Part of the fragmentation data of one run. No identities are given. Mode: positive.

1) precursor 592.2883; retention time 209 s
m/z	Abund (%)
70.0666	27.34
110.0730	62.01
120.0831	27.34
126.0565	15.61
127.0890	12.88
129.1034	29.17
136.0782	34.84
166.0641	14.59
167.0901	15.20
173.0946	100.00
174.0968	16.49
187.1114	20.86
195.0905	13.29
195.1183	21.89
197.1059	33.28
207.1282	30.47
208.0754	23.58
215.1191	16.43
225.1014	88.67
230.1162	13.22
235.1233	40.97
244.1351	13.09
279.1368	26.51
372.1696	21.20
398.1903	15.06
424.7131	12.48
425.2154	13.16
501.2147	30.81

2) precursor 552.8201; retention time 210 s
m/z	Abund (%)
70.0671	23.19
84.0824	10.89
86.0989	9.59
110.0731	21.63
112.0882	10.02
120.0827	10.21
129.1055	37.08
136.0782	22.69
157.1100	10.89
173.0949	14.43
173.1312	18.62
184.1294	54.05
187.1106	35.77
195.1169	13.37
201.1249	10.28
213.0937	10.09
219.1574	12.11
233.1556	9.37
270.1971	25.05
279.1381	100.00
280.1397	12.95
281.1823	27.91
329.7116	9.71
335.2106	9.14
363.2087	9.14
460.2612	10.63
466.2521	11.35
529.3170	13.60

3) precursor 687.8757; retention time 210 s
m/z	Abund (%)
70.0663	4.06
126.0568	2.02
155.0850	3.33
187.1453	2.29
229.1587	15.06
230.1626	2.20
240.1481	2.19
244.0970	2.06
252.1367	4.47
268.1463	5.82
286.1807	4.37
309.6619	3.53
367.2019	3.42
383.2350	7.23
434.2376	4.06
434.7404	3.73
440.2340	2.02
448.2395	2.26
480.2884	19.63
481.2907	5.74
496.7628	3.22
497.2589	2.28
618.3195	5.02
619.3280	2.08
631.3326	5.38
631.8360	6.12
632.3358	2.21
687.8759	100.00

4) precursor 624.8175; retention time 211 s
m/z	Abund (%)
115.0898	1.47
120.0826	2.46
129.1052	2.18
136.0792	1.07
166.0885	3.81
213.0888	1.74
223.1108	1.89
240.1382	1.30
331.9573	1.28
342.1355	1.01
351.9634	1.41
393.9752	2.94
413.9868	1.53
415.9776	1.67
455.9951	2.35
475.9997	2.72
477.9958	4.08
540.0150	10.86
541.0174	1.57
553.7778	3.73
554.2798	3.55
558.0231	3.97
569.3055	1.35
622.0369	100.00
623.0408	18.05

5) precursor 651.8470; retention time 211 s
m/z	Abund (%)
84.0825	24.10
86.0986	10.24
120.0827	10.41
126.0579	10.63
129.1043	100.00
173.1319	50.44
183.1530	11.80
185.0941	10.38
185.1668	9.63
187.0728	10.13
200.1430	17.87
201.1269	28.10
213.0907	19.37
213.1264	17.35
226.1225	11.33
240.1397	10.49
258.1110	11.98
261.1626	12.59
279.1398	13.65
310.1807	13.85
315.1691	8.42
342.1350	12.23
407.2339	20.04
457.2467	13.79
470.2309	9.59
528.2823	12.19
540.2839	11.62
651.8459	10.02

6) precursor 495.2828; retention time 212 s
m/z	Abund (%)
70.0658	15.83
86.0981	14.27
98.0619	8.63
116.0726	20.70
120.0827	31.40
126.0569	22.89
167.1211	11.96
181.1181	11.98
195.1149	38.96
212.1425	7.03
214.1386	4.86
226.1228	20.64
227.1056	8.23
233.1689	17.81
261.1629	7.95
292.1695	16.49
295.1812	6.27
309.1945	6.25
323.1777	11.15
341.1863	8.39
361.2288	7.88
389.2228	19.53
392.2323	7.12
420.2284	9.06
438.2402	14.39
439.2456	5.08
455.2701	7.20
495.2836	100.00

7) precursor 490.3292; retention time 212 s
m/z	Abund (%)
70.0666	24.48
86.0978	20.48
89.0618	59.77
98.0621	12.51
110.0738	25.32
116.0723	24.99
120.0833	41.46
126.0581	25.59
129.1042	21.37
133.0883	100.00
134.0922	10.36
167.1190	17.58
169.1356	10.78
177.1140	32.40
181.1181	11.86
195.1153	33.23
201.1275	12.19
215.1421	14.86
226.1216	24.05
227.1054	9.89
233.1688	10.13
279.1427	12.84
292.1698	13.09
361.2252	10.08
389.2244	11.49
391.2419	10.13
438.2425	10.50
488.2896	10.46

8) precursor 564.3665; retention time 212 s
m/z	Abund (%)
70.0667	27.51
84.0454	7.71
89.0619	18.48
101.0736	8.78
102.0566	8.78
110.0737	8.35
115.0885	11.49
129.0679	32.71
133.0885	25.88
136.0772	28.17
147.0790	18.95
177.1152	11.36
182.0849	9.80
183.1523	42.60
211.1469	42.68
226.1221	32.98
233.1318	7.52
240.0996	16.14
258.1118	35.79
261.1265	8.37
279.1379	100.00
280.1407	17.92
337.1539	15.52
346.2173	8.29
355.1676	12.04
374.2134	24.26
389.1873	13.42
450.2366	8.88

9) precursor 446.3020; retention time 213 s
m/z	Abund (%)
70.0668	16.40
86.0980	100.00
113.0725	19.88
115.0874	13.13
120.0826	27.92
131.1196	26.68
181.0628	16.11
185.1046	35.87
195.1159	11.01
208.1019	14.53
212.1432	16.79
225.1737	17.60
226.0850	10.69
227.0680	13.08
237.1379	55.69
238.1443	11.13
244.0968	12.33
254.1646	82.62
255.1676	10.77
271.1811	14.25
272.1757	36.26
299.1141	26.88
350.2240	21.03
367.2533	12.29
379.2066	14.16
385.2619	39.06
418.2506	35.27
435.2763	16.76

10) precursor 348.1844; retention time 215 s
m/z	Abund (%)
70.0667	28.25
84.0460	11.55
91.0577	6.15
103.0590	8.98
110.0736	22.90
112.0893	31.69
115.0898	7.16
120.0825	95.12
121.0836	9.05
140.0838	6.15
157.1114	18.71
181.1001	11.69
183.1164	10.00
199.1100	26.07
202.1113	6.49
209.0962	8.38
225.1038	6.42
226.1198	13.92
227.1119	10.61
229.1480	12.71
241.1337	69.53
242.1342	10.34
258.1595	83.59
259.1651	10.00
263.1418	15.41
269.1255	13.65
286.1552	100.00
287.1594	8.45

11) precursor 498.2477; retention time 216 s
m/z	Abund (%)
70.0664	48.29
86.0986	27.03
110.0733	46.17
116.0729	71.14
120.0829	100.00
126.0572	48.29
136.0785	24.12
167.1204	28.12
177.1050	66.41
181.1191	24.84
195.1167	87.74
198.1147	31.69
205.0997	27.71
213.1267	62.74
217.1348	22.24
226.1215	38.18
233.1693	32.91
272.1511	25.22
277.1448	28.05
292.1713	28.42
294.1730	27.51
310.1809	47.73
323.1779	25.59
389.2229	56.93
407.2341	33.18
420.2274	24.73
423.2195	24.08
438.2409	29.71

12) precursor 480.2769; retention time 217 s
m/z	Abund (%)
70.0671	13.95
84.0460	14.71
86.0983	69.82
101.0724	13.31
113.0728	15.33
115.0893	7.64
120.0828	28.42
157.1362	100.00
158.1391	11.66
166.0894	8.07
181.0630	13.76
185.1060	28.00
185.1314	12.84
195.1157	20.13
198.0913	8.25
212.1445	9.56
225.1754	9.51
227.0714	8.04
233.1693	9.40
237.1393	52.25
254.1651	49.83
272.1764	14.70
339.2552	9.12
350.2246	7.97
367.2513	7.60
385.2630	26.78
418.2516	13.84
435.2766	8.72

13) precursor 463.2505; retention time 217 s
m/z	Abund (%)
70.0667	25.39
84.0825	8.80
86.0980	39.18
89.0616	32.40
102.0573	9.22
110.0735	34.84
120.0842	15.17
129.1045	22.30
132.1033	9.89
133.0879	38.89
136.0783	38.99
138.0680	10.60
147.1026	12.32
155.0833	11.19
166.0634	34.55
170.1214	11.36
177.1147	9.81
197.1312	23.77
207.1263	30.76
213.1266	18.36
215.1441	45.09
235.1232	100.00
236.1274	16.98
273.1371	8.13
286.1788	19.49
398.1879	27.66
459.2441	19.45
460.2496	9.14

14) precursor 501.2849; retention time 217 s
m/z	Abund (%)
70.0673	50.98
72.0826	20.34
84.0822	24.16
86.0975	23.57
110.0733	52.25
120.0830	97.46
126.0568	22.34
129.1058	21.50
136.0782	61.13
177.1053	100.00
181.1149	17.36
195.1155	77.83
198.1145	33.54
205.1005	43.85
212.1102	22.92
213.1272	87.70
272.1495	30.18
277.1448	22.61
292.1696	28.64
294.1755	21.12
310.1808	54.35
311.1813	15.93
361.2331	16.32
389.2258	46.31
395.2222	15.93
407.2331	62.89
408.2390	20.92
409.7012	20.73

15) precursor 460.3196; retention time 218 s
m/z	Abund (%)
70.0676	38.84
84.0464	10.73
86.0979	17.47
89.0612	79.54
110.0733	49.88
119.0530	11.59
120.0835	54.64
121.0847	14.33
129.1048	31.18
133.0883	100.00
136.0778	74.17
147.1045	35.01
155.0878	14.01
159.0947	17.47
166.0648	24.43
177.1143	45.34
191.1325	14.17
197.1074	15.66
207.1276	16.60
208.0746	11.82
213.1312	17.07
215.1413	11.82
225.1025	73.14
235.1222	40.97
242.1274	12.84
263.1450	38.77
365.1652	17.61
431.2488	11.28

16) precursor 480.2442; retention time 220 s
m/z	Abund (%)
70.0670	6.17
86.0981	4.32
102.0564	5.59
103.0560	5.14
110.0732	15.66
120.0831	100.00
121.0861	9.07
129.1041	3.78
136.0783	11.64
162.1054	3.79
166.0645	10.55
173.0955	21.91
186.0961	6.02
197.1324	3.33
207.1272	20.21
215.1428	6.71
228.1168	3.24
235.1227	51.46
236.1247	6.95
249.1274	25.56
250.1309	4.62
273.1389	12.52
277.1224	12.45
301.1346	10.13
330.1981	6.06
336.1619	3.07
348.2081	8.49
398.1880	8.83

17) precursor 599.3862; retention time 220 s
m/z	Abund (%)
70.0670	7.08
72.0831	1.28
86.0993	2.71
101.0732	1.71
110.0739	2.20
120.0825	1.36
129.1047	1.31
136.0789	1.70
169.1380	1.67
183.1526	44.58
184.1564	5.86
187.1477	52.25
188.1513	4.52
189.1273	13.87
197.1328	2.86
211.1480	35.13
212.1514	4.93
215.1429	50.29
216.1469	5.00
286.1819	100.00
287.1842	15.33
288.1878	1.38
314.2132	4.26
315.2140	1.27
385.2512	5.84
386.2533	1.59
411.2710	1.32
597.3077	1.46

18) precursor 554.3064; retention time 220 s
m/z	Abund (%)
70.0668	24.27
120.0834	53.32
126.0573	25.49
155.0851	7.03
167.1213	12.90
181.1191	41.24
195.1166	73.58
196.1193	8.11
219.1530	35.11
220.1571	6.94
244.1419	22.90
247.1490	13.09
264.1757	10.55
279.1387	90.67
280.1420	16.02
292.1708	48.58
341.1906	7.70
361.2311	23.51
376.1935	53.61
377.1964	16.24
389.2254	100.00
390.2296	26.00
441.2567	10.05
458.2832	19.62
473.2480	26.76
474.2505	7.81
486.2787	20.26
487.2828	8.25

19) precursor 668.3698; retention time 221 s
m/z	Abund (%)
70.0672	9.50
120.0835	12.29
126.0573	14.07
127.0892	12.48
136.0777	10.47
155.0848	21.30
167.1214	8.48
173.0953	100.00
174.0979	9.02
195.1164	21.74
219.1534	15.26
230.1183	52.49
244.1450	7.46
247.1484	9.79
279.1401	7.78
292.1711	23.25
389.2265	11.67
402.1959	7.10
450.7246	13.73
455.2366	8.60
499.2495	12.38
512.2595	9.59
547.7758	19.63
548.2776	9.23
552.2890	7.03
587.2939	10.47
609.3104	8.07
649.3438	14.36

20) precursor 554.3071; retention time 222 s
m/z	Abund (%)
70.0672	29.25
98.0622	9.94
120.0831	57.96
126.0576	27.03
167.1211	17.35
181.1188	46.41
195.1169	83.11
196.1206	6.85
219.1534	41.41
220.1566	7.25
244.1443	18.18
247.1494	11.22
264.1760	11.07
279.1394	90.48
280.1429	14.84
292.1712	50.83
361.2307	22.77
376.1937	61.96
377.1975	13.90
389.2257	100.00
390.2283	27.81
441.2577	12.17
458.2841	17.19
473.2482	28.30
474.2512	7.46
486.2791	22.14
487.2812	7.05
538.3110	7.64

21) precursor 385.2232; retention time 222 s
m/z	Abund (%)
70.0671	76.17
84.0464	29.30
86.0985	50.59
98.0628	19.08
101.0735	30.76
115.0889	38.45
120.0836	64.40
126.0568	24.65
136.0785	10.92
141.1048	19.01
157.1372	51.22
166.0898	19.57
167.1216	25.42
169.1002	26.90
181.1014	17.30
185.1317	17.91
195.1160	44.43
198.1287	23.73
209.0961	19.89
212.1433	58.20
226.1230	56.05
263.1443	100.00
264.1469	11.94
282.1858	12.26
295.1823	29.52
305.1669	18.04
323.1772	86.28
324.1828	12.93

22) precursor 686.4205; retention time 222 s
m/z	Abund (%)
70.0674	2.19
86.0987	13.51
120.0831	2.15
136.0780	2.04
161.0951	2.85
171.0800	7.84
183.1532	26.46
184.1568	2.53
185.1688	4.77
189.0908	11.82
189.1268	6.60
197.1322	2.48
211.1482	22.85
212.1520	3.27
256.1708	3.68
258.1479	2.05
284.1662	69.58
285.1694	11.60
286.1815	100.00
287.1840	16.81
302.1768	42.36
303.1795	7.20
373.2506	7.76
374.2568	2.53
385.2521	4.55
401.2469	17.83
402.2500	3.27
686.4158	2.58

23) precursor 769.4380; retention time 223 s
m/z	Abund (%)
70.0671	1.42
101.0731	2.87
126.0576	1.28
166.0897	3.74
185.1328	1.33
195.1162	2.54
209.0973	2.06
212.1440	2.61
226.1228	10.14
263.1444	12.15
264.1483	1.86
282.1875	1.91
295.1827	3.52
305.1665	4.45
323.1775	34.11
324.1802	6.24
373.1944	3.93
374.1841	1.35
394.2170	1.48
438.2431	1.21
488.2608	4.75
489.2616	1.25
507.3011	6.85
508.3047	2.02
585.3135	100.00
586.3164	37.52
587.3193	6.84
769.4380	9.17

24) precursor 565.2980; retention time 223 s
m/z	Abund (%)
70.0670	25.22
98.0625	10.68
120.0833	68.26
126.0575	22.72
167.1208	16.53
181.1190	36.33
195.1165	67.87
219.1537	63.82
220.1566	9.06
244.1453	21.73
247.1495	13.73
264.1764	9.89
279.1393	94.63
280.1425	16.82
292.1718	48.73
361.2295	19.29
376.1935	62.65
377.1964	15.08
389.2259	100.00
390.2296	24.72
393.7000	12.13
441.2576	10.19
442.2272	19.41
442.7285	11.46
458.2849	16.26
473.2477	29.17
474.2529	8.99
486.2804	25.10

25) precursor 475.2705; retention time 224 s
m/z	Abund (%)
70.0675	21.77
86.0987	11.84
98.0627	12.72
110.0739	6.35
120.0836	100.00
121.0872	12.66
126.0572	29.71
129.1053	5.56
130.0518	14.20
136.0778	10.52
143.1210	53.08
147.0802	19.38
167.1212	23.10
171.1169	13.68
195.1166	40.97
217.1361	7.77
227.1089	8.26
244.1342	71.97
245.1367	13.89
292.1721	8.67
318.1872	6.12
341.1888	70.51
342.1880	20.90
389.2284	7.79
415.2407	5.72
438.2433	24.79
439.2454	17.64
440.2445	5.17

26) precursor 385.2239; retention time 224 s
m/z	Abund (%)
70.0672	63.04
84.0477	12.71
86.0987	25.93
98.0620	11.12
101.0716	9.33
103.0568	12.07
115.0894	27.69
120.0833	100.00
121.0859	10.49
126.0580	22.88
136.0776	11.49
157.1357	29.61
167.1227	14.81
169.1006	16.13
181.1011	10.33
185.1329	9.33
195.1179	32.57
198.1291	20.92
212.1429	46.02
226.1233	36.96
263.1444	51.12
282.1819	11.07
295.1801	15.76
305.1652	15.82
320.1507	13.39
323.1758	43.02
324.1801	14.76
368.6789	12.76

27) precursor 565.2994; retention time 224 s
m/z	Abund (%)
70.0671	24.54
98.0622	8.86
120.0833	63.67
126.0579	27.47
167.1219	17.52
181.1194	42.85
195.1170	69.68
219.1539	55.86
220.1570	8.62
244.1456	21.06
247.1496	16.47
264.1763	11.00
279.1395	91.21
280.1426	15.89
292.1713	51.07
361.2308	16.72
376.1944	60.99
377.1972	14.04
389.2260	100.00
390.2301	28.74
393.7011	10.31
441.2597	11.00
442.2277	17.31
442.7307	8.66
458.2849	15.49
473.2487	27.37
474.2519	8.60
486.2787	21.18

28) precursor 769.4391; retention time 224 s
m/z	Abund (%)
70.0667	2.10
101.0733	3.88
166.0901	3.48
185.1330	2.08
195.1166	3.09
209.0960	2.93
212.1434	2.39
226.1236	9.12
263.1448	12.16
264.1467	2.19
282.1878	2.33
295.1822	5.16
305.1652	4.81
323.1784	36.67
324.1808	5.99
373.1965	4.87
374.1892	1.93
488.2592	5.10
507.3011	7.40
508.3073	2.34
585.3141	100.00
586.3163	37.13
587.3179	6.39
651.4064	2.64
765.4332	7.75
766.4344	19.41
767.4402	4.63
769.4377	8.15

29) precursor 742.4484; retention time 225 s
m/z	Abund (%)
183.1531	36.87
184.1564	4.83
185.1685	7.86
187.1120	11.46
211.1487	100.00
212.1518	13.10
213.1640	12.25
215.1072	11.70
282.2238	13.02
310.2191	97.22
311.2220	19.13
312.1620	47.56
313.1649	8.76
318.2082	4.60
395.3093	8.17
397.2524	9.20
423.3051	23.10
424.3086	6.11
425.2480	56.40
426.2513	13.95
496.3224	10.00
524.3181	53.27
525.3207	16.97
528.3492	46.78
529.3522	14.78
538.3347	5.12
637.4036	14.67
638.4062	6.22

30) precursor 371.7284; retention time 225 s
m/z	Abund (%)
70.0671	20.41
72.0828	4.94
86.0986	15.89
88.0413	3.61
106.0523	10.42
127.0889	8.02
142.0892	18.92
143.0928	1.77
169.1011	6.13
170.0840	2.09
183.1532	100.00
184.1557	11.32
185.1692	7.20
187.1117	66.11
188.1146	5.98
201.1272	1.77
211.1488	75.39
212.1514	8.69
213.1635	3.81
215.1075	14.12
216.1090	1.74
219.1380	2.51
225.1295	1.76
282.2240	2.75
310.2189	10.45
311.2213	1.67
312.1621	17.72
326.1781	2.71

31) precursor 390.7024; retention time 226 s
m/z	Abund (%)
72.0831	22.90
86.0983	26.59
142.0888	26.88
159.0957	38.96
187.1110	76.66
206.1068	22.60
210.1243	44.82
217.1344	22.00
219.1294	60.89
224.1250	27.47
228.1349	100.00
231.1307	18.92
233.1306	31.37
235.1432	46.39
237.1374	40.01
267.1693	26.12
276.1758	54.35
281.1455	53.17
285.1807	26.05
320.1697	22.97
324.1820	96.04
324.6862	33.03
333.1888	62.70
338.1812	17.71
347.1856	22.52
347.6848	18.77
365.1957	32.20
383.2072	48.27

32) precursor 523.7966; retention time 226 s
m/z	Abund (%)
70.0672	17.33
98.0623	11.06
116.0733	41.63
120.0836	100.00
121.0869	10.33
126.0578	24.54
143.1211	52.49
167.1214	12.16
171.1165	20.47
181.1190	8.11
195.1169	41.85
226.1235	41.02
227.1084	14.01
292.1720	11.06
309.1988	8.31
318.1870	7.23
323.1786	23.16
324.1676	6.76
341.1888	18.13
342.1908	11.39
389.2259	14.42
392.2364	8.60
415.2430	7.56
420.2329	19.32
438.2433	48.02
439.2450	24.33
512.2987	8.38
517.2867	14.15

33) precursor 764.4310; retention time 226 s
m/z	Abund (%)
126.0569	1.29
195.1161	0.87
197.1310	0.88
211.1494	1.59
425.2456	1.01
516.3607	1.99
518.3040	1.10
528.3524	0.73
546.3049	1.05
550.3322	4.20
551.3345	1.29
562.3684	1.15
585.3157	1.50
587.4056	0.76
631.3914	6.92
632.3950	2.44
649.4011	16.15
650.4069	6.47
651.4067	1.11
659.3873	3.51
660.3953	0.88
677.4005	2.95
678.4039	1.02
703.4171	1.02
746.4208	3.42
747.4239	1.62
748.4233	0.90
764.4310	100.00

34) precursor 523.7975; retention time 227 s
m/z	Abund (%)
70.0672	18.48
86.0987	6.40
98.0625	11.58
116.0732	39.14
120.0834	100.00
121.0868	10.74
126.0578	26.51
143.1209	48.97
167.1215	13.76
171.1167	18.26
195.1169	38.82
226.1233	34.16
227.1083	14.54
245.1337	6.88
292.1723	10.27
295.1827	6.66
318.1882	6.80
323.1777	17.19
341.1886	15.47
342.1897	8.71
389.2261	13.43
392.2374	9.22
415.2429	7.76
420.2318	16.50
438.2430	38.77
439.2443	21.18
512.2953	8.01
517.2863	11.49

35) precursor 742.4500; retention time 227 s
m/z	Abund (%)
70.0665	5.09
183.1529	39.60
184.1559	5.20
185.1687	8.78
187.1111	11.93
211.1487	100.00
212.1525	11.87
213.1639	12.78
215.1071	11.00
282.2239	12.98
310.2191	92.29
311.2226	21.45
312.1623	47.58
313.1640	7.16
318.2062	4.70
395.3087	7.75
397.2522	7.92
423.3057	20.18
424.3074	6.47
425.2479	51.71
426.2513	12.49
496.3239	8.72
524.3180	50.29
525.3207	14.01
528.3481	40.87
529.3530	14.06
538.3358	5.74
637.4049	12.15

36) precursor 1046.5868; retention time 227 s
m/z	Abund (%)
226.1236	3.46
318.1880	2.88
341.1904	4.75
415.2430	4.08
420.2335	3.73
438.2436	19.90
439.2452	5.14
484.3020	2.84
512.2980	9.25
513.3001	3.36
535.2980	48.90
536.3015	14.37
537.3044	2.81
609.3512	10.44
610.3537	3.33
614.3410	4.43
632.3527	39.14
633.3555	13.32
634.3611	2.82
706.4061	3.99
729.4069	100.00
730.4101	40.16
731.4131	10.00
876.4792	12.34
877.4824	6.16
931.5214	6.07
932.5236	2.95
1046.5862	78.91

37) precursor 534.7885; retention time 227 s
m/z	Abund (%)
70.0667	10.91
86.0987	7.79
98.0628	6.85
116.0737	25.88
120.0835	100.00
121.0876	13.60
126.0578	11.83
143.1216	52.69
167.1205	5.95
171.1158	20.97
195.1168	15.06
217.1372	9.00
226.1235	15.19
227.1094	6.09
245.1330	7.19
312.1737	7.52
318.1870	7.86
323.1782	6.96
327.6718	9.20
341.1891	10.21
376.1992	11.04
376.7013	6.08
415.2405	9.77
420.2313	8.07
438.2411	21.20
439.2454	10.61
460.2295	6.74
512.2960	6.60

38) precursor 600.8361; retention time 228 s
m/z	Abund (%)
70.0674	47.09
116.0733	100.00
126.0579	26.00
127.0893	28.52
136.0785	39.58
155.0848	73.24
195.1166	53.61
212.1078	67.04
226.1235	96.78
227.1079	33.13
240.1761	27.42
285.1635	53.52
297.1979	75.15
323.1779	51.66
325.1922	24.96
333.6911	71.83
334.1929	30.42
341.1904	38.87
359.1781	28.78
382.2179	46.17
420.2325	42.24
438.2439	82.18
444.2698	59.47
472.2649	85.79
517.2867	32.25
535.2985	43.99
569.3199	80.03
570.3228	31.67

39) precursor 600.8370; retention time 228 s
m/z	Abund (%)
70.0673	50.44
116.0732	100.00
120.0837	24.26
126.0589	30.57
127.0899	26.56
136.0785	34.38
155.0854	68.85
195.1177	47.24
212.1079	56.74
226.1231	77.54
227.1091	24.68
285.1635	54.39
297.1989	85.84
323.1785	50.05
333.6913	55.86
334.1933	24.54
341.1914	25.90
359.1794	26.25
382.2185	30.83
420.2318	44.90
438.2448	71.48
439.2458	27.49
444.2691	59.57
472.2655	69.58
473.2697	21.02
535.2982	40.09
569.3190	69.38
570.3235	19.97

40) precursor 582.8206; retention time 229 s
m/z	Abund (%)
70.0670	23.16
120.0834	30.93
126.0581	34.59
167.1212	15.56
177.1060	99.76
178.1094	13.95
181.1192	24.74
195.1170	65.48
205.1015	64.60
206.1059	11.12
244.1457	18.31
264.1762	14.50
279.1398	100.00
280.1422	16.48
292.1724	40.06
304.1714	12.12
361.2315	16.93
376.1946	94.63
377.1978	21.08
389.2270	73.83
390.2300	19.03
458.2867	19.18
473.2495	61.08
474.2533	15.54
486.2807	18.84
498.2805	11.99
570.3031	42.55
571.3060	14.61

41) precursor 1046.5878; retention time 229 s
m/z	Abund (%)
226.1227	3.59
318.1900	3.18
341.1897	4.85
415.2427	5.21
420.2334	3.26
438.2441	21.15
439.2477	5.36
484.3032	3.16
512.2973	10.63
513.2994	3.05
535.2985	52.00
536.3020	16.03
537.3039	2.87
609.3516	12.35
610.3534	4.39
614.3429	4.22
632.3530	37.55
633.3559	14.05
634.3630	3.06
706.4078	3.50
729.4072	100.00
730.4106	40.70
731.4135	9.22
876.4789	12.96
877.4810	6.52
931.5212	5.85
932.5255	3.41
1046.5878	83.20

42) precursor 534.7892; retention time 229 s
m/z	Abund (%)
70.0669	8.57
86.0984	11.36
116.0735	24.73
120.0838	100.00
121.0869	10.82
126.0580	17.90
143.1213	56.69
167.1227	8.15
171.1176	18.41
195.1177	13.02
217.1381	12.24
226.1240	16.75
227.1059	6.16
245.1344	7.70
300.1759	5.91
312.1747	9.36
318.1884	10.17
323.1792	7.57
327.6739	5.98
341.1880	8.47
376.1978	13.56
389.2267	6.65
415.2403	9.23
420.2358	7.83
438.2425	15.80
439.2461	10.64
460.2278	9.25
526.2824	6.01

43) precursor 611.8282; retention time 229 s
m/z	Abund (%)
70.0675	38.50
116.0733	100.00
120.0837	25.10
126.0580	24.27
127.0893	35.55
155.0856	70.07
195.1180	26.42
212.1084	69.14
226.1239	51.12
285.1639	37.23
297.1991	90.67
323.1792	30.49
325.1941	25.71
333.6910	45.14
334.1928	24.40
341.1897	25.98
344.6827	21.07
359.1784	24.27
382.2160	24.82
393.2110	29.25
393.7114	25.85
420.2343	28.05
438.2411	44.04
441.7377	22.13
444.2712	49.95
472.2660	59.86
535.2973	32.64
569.3187	48.63

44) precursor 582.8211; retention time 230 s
m/z	Abund (%)
70.0676	21.83
98.0625	14.07
120.0834	36.13
126.0582	32.69
167.1217	20.04
177.1066	100.00
178.1098	12.18
181.1201	32.45
195.1174	74.27
205.1019	70.46
206.1053	13.06
244.1461	17.30
264.1785	10.79
279.1408	98.29
280.1439	15.06
292.1728	37.35
304.1733	12.59
361.2315	15.65
376.1954	99.71
377.1981	23.99
389.2270	69.78
390.2311	18.52
458.2865	15.87
473.2503	66.99
474.2556	22.11
486.2810	16.00
570.3040	42.41
571.3071	12.84

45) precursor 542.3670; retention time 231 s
m/z	Abund (%)
70.0674	11.07
120.0842	12.10
129.1041	6.38
143.1221	13.92
187.1480	61.82
188.1514	10.06
215.1443	47.00
216.1473	6.27
229.1605	100.00
230.1641	14.00
381.6944	6.15
384.1861	7.18
407.2105	12.13
407.7122	6.62
421.2152	6.75
430.2140	30.05
430.7162	16.75
471.2433	24.01
471.7370	48.17
472.2375	26.44
472.7350	6.30
485.2400	6.35
485.7353	11.68
486.2340	7.75
494.2456	50.15
494.7465	26.78
495.2478	11.46
534.2563	9.97

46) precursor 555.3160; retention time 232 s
m/z	Abund (%)
86.0991	51.51
110.0746	10.87
136.0794	9.30
155.0853	9.90
166.0648	15.31
197.1332	8.23
203.1441	25.98
207.1291	39.99
215.1439	34.25
235.1254	100.00
236.1275	14.00
243.1402	11.85
268.1722	9.91
273.1406	7.63
279.1401	6.84
301.1380	7.64
318.1529	7.19
335.1771	7.19
370.1960	8.37
398.1921	19.93
399.1949	7.37
431.2500	15.27
449.2597	8.63
459.2455	20.07
477.2569	18.86
478.2592	7.07
552.2728	9.38
553.3320	9.58

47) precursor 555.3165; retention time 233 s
m/z	Abund (%)
70.0673	14.00
86.0991	59.52
102.0576	8.37
110.0738	16.87
120.0845	26.44
126.0576	9.03
136.0789	11.52
155.0844	11.08
166.0649	16.85
195.1180	17.58
197.1326	10.50
203.1449	21.84
207.1297	40.43
215.1441	34.16
219.1550	8.58
235.1240	100.00
236.1276	17.81
243.1394	9.58
268.1739	8.21
279.1414	16.32
376.1961	13.57
389.2267	21.92
398.1936	24.58
431.2479	9.29
459.2466	11.24
477.2557	12.84
552.2764	10.47
553.3317	73.29

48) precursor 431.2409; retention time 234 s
m/z	Abund (%)
70.0677	28.81
86.0991	81.20
110.0734	91.21
111.0770	11.07
115.0896	14.75
120.0835	100.00
121.0852	17.81
129.1066	29.03
132.1070	50.29
136.0796	96.39
138.0717	12.88
155.0857	30.96
157.0999	35.55
166.0655	28.30
176.1207	14.07
197.1127	18.88
207.1310	26.61
225.1044	32.23
226.1634	22.08
235.1243	44.09
249.1308	16.08
255.1503	16.02
257.1450	14.75
285.1424	22.55
319.1623	14.01
372.1758	16.88
393.2087	12.21
407.2091	28.56

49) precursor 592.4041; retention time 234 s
m/z	Abund (%)
70.0670	11.29
86.0994	10.61
89.0623	33.37
110.0731	14.86
120.0842	42.11
126.0585	30.49
129.1083	12.65
133.0900	70.17
136.0770	12.08
177.1083	100.00
181.1202	13.61
195.1176	44.34
197.1316	11.01
205.1021	58.94
206.1054	14.00
279.1408	72.95
292.1732	24.73
304.1729	10.44
361.2294	13.50
376.1977	54.59
377.1942	18.41
389.2286	44.38
390.2307	10.89
442.2333	19.03
443.2307	11.29
473.2502	47.22
486.2816	23.66
570.3032	23.32

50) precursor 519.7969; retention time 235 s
m/z	Abund (%)
70.0676	5.67
86.0992	37.94
102.0576	5.37
110.0743	14.50
132.1053	22.97
136.0792	7.20
155.0855	9.38
166.0654	17.25
170.1220	5.53
197.1334	12.66
207.1293	35.74
215.1447	46.92
216.1472	6.10
235.1249	100.00
236.1279	14.81
243.1399	8.28
245.1920	4.83
268.1726	4.93
273.1404	7.91
301.1375	6.61
318.1522	4.90
370.1962	5.43
398.1917	19.60
399.1950	5.11
431.2501	12.79
459.2462	18.81
460.2491	5.85
477.2568	9.52

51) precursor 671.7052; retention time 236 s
m/z	Abund (%)
70.0674	17.09
115.0894	6.02
166.0910	6.96
169.1027	4.39
195.1179	4.58
198.1287	4.11
212.1451	12.38
226.1241	10.60
252.1410	7.68
263.1454	100.00
264.1490	19.12
265.1585	4.43
268.1482	5.66
295.1855	7.49
323.1788	20.86
324.1824	4.32
434.2422	3.92
434.2867	4.12
496.7695	6.39
497.2705	4.18
573.8070	20.65
574.3095	11.41
574.8126	5.16
585.3172	5.93
622.3359	5.86
664.8808	18.74
665.3835	12.62
665.8802	5.34

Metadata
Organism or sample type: Homo sapiens
Instrument: maXis
Preparation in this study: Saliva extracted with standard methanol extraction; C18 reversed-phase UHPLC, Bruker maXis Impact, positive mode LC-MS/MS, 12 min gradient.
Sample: extract: methanol; material: saliva; time: time point 1; treatment: before tooth brushing
Dataset: SEED - Saliva Metabolomics
